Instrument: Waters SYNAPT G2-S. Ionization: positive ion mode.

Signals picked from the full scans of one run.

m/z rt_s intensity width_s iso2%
363.789 822 3.3e2 32 -
373.816 822 3.1e2 44 -
138.959 822 2.6e2 16 -
311.836 822 2.4e2 39 -
131.951 826 2.1e3 39 -
247.893 826 2.0e3 28 -
111.969 826 1.6e3 36 -
201.887 826 1.5e3 39 -
135.993 826 1.3e3 31 -
246.862 826 1.2e3 28 -
392.814 826 8.5e2 39 -
100.932 826 6.9e2 60 -
127.980 826 5.6e2 31 -
155.957 826 5.4e2 28 -
291.862 826 4.3e2 55 -
187.405 826 4.2e2 16 -
347.815 826 3.9e2 36 -
234.943 826 3.6e2 55 -
408.786 826 3.6e2 44 -
173.930 826 3.6e2 28 -
110.960 826 3.5e2 47 -
201.864 826 3.0e2 20 -
173.869 826 3.0e2 47 -
142.958 826 2.7e2 23 -
114.972 829 3.0e3 36 -
172.977 829 2.9e3 32 -
191.941 829 2.6e3 55 -
275.888 829 2.0e3 36 -
124.956 829 1.8e3 32 -
145.930 829 1.7e3 32 -
234.862 829 1.3e3 32 -
193.917 829 1.2e3 67 -
218.867 829 9.2e2 39 -
172.862 829 8.0e2 36 -
192.922 829 7.7e2 44 -
188.938 829 6.3e2 36 -
196.411 829 5.8e2 36 -
255.877 829 5.3e2 28 -
216.933 829 4.7e2 47 -
396.794 829 4.4e2 31 -
104.959 829 4.4e2 24 -
151.945 829 4.3e2 15 -
210.408 829 4.1e2 28 -
140.971 829 3.7e2 28 -
224.907 829 3.7e2 47 -
168.918 829 2.7e2 51 -
225.913 829 2.2e2 60 -
131.974 829 1.8e2 31 -
244.896 829 1.5e2 23 -
196.912 834 2.0e3 55 -
303.883 834 1.6e3 32 -
101.940 834 1.3e3 63 -
411.756 834 1.1e3 32 -
197.910 834 1.1e3 55 -
150.915 834 6.7e2 55 -
453.784 834 6.6e2 23 -
250.953 834 6.1e2 24 -
149.958 834 6.0e2 39 -
322.888 834 5.1e2 39 -
402.807 834 5.0e2 24 -
192.931 834 4.9e2 23 -
367.828 834 4.9e2 44 -
166.959 834 4.6e2 39 -
260.861 834 4.4e2 44 -
348.887 834 4.0e2 43 -
177.968 834 3.7e2 67 -
408.854 834 3.3e2 43 -
142.931 834 3.2e2 39 -
425.783 834 3.1e2 47 -
174.879 834 3.0e2 52 -
323.831 834 2.8e2 35 -
169.916 834 2.5e2 43 -
122.971 834 2.5e2 20 -
114.935 834 2.4e2 36 -
183.920 834 2.3e2 60 -
179.938 834 2.1e2 40 -
109.962 834 2.0e2 20 -
130.978 834 1.9e2 28 -
276.884 837 8.7e2 31 -
149.907 837 8.5e2 67 -
222.959 837 7.1e2 36 -
186.956 837 5.7e2 51 -
211.927 837 4.6e2 44 -
246.894 837 4.4e2 43 -
124.977 837 4.4e2 28 -
115.940 837 4.2e2 23 -
136.463 837 3.9e2 36 -
489.732 837 2.6e2 20 -
280.865 837 2.3e2 40 -
274.888 837 1.7e2 31 -
159.957 842 2.8e3 67 -
191.930 842 5.0e2 55 -
279.090 842 4.8e2 41 -
293.857 842 4.6e2 32 -
131.963 842 3.6e2 39 -
285.884 842 3.3e2 44 -
143.967 842 2.5e2 31 -
269.911 845 1.2e3 36 -
193.930 845 5.3e2 44 -
219.935 845 3.6e2 36 -
182.933 845 3.4e2 55 -
329.847 845 2.2e2 52 -
210.943 850 3.5e2 28 -
310.939 850 2.2e2 15 -
289.917 850 2.0e2 39 -
194.930 854 4.8e2 23 -
152.922 854 3.7e2 59 -
263.903 854 3.3e2 36 -
308.866 854 2.7e2 36 -
445.799 854 2.6e2 39 -
295.871 854 1.9e2 28 -
451.788 854 1.2e2 20 -
261.920 857 1.8e2 24 -
185.886 857 1.7e2 28 -
414.273 862 4.6e2 42 -
210.937 862 3.6e2 55 -
225.906 862 2.6e2 52 -
247.877 862 1.7e2 16 -
251.900 865 4.7e2 36 -
214.914 865 4.5e2 28 -
194.938 865 3.2e2 36 -
386.832 865 2.2e2 40 -
258.896 865 1.6e2 23 -
464.748 865 1.4e2 36 -
296.902 873 3.9e2 42 -
369.833 873 2.4e2 39 -
220.936 873 1.9e2 28 -
195.930 878 1.9e2 31 -
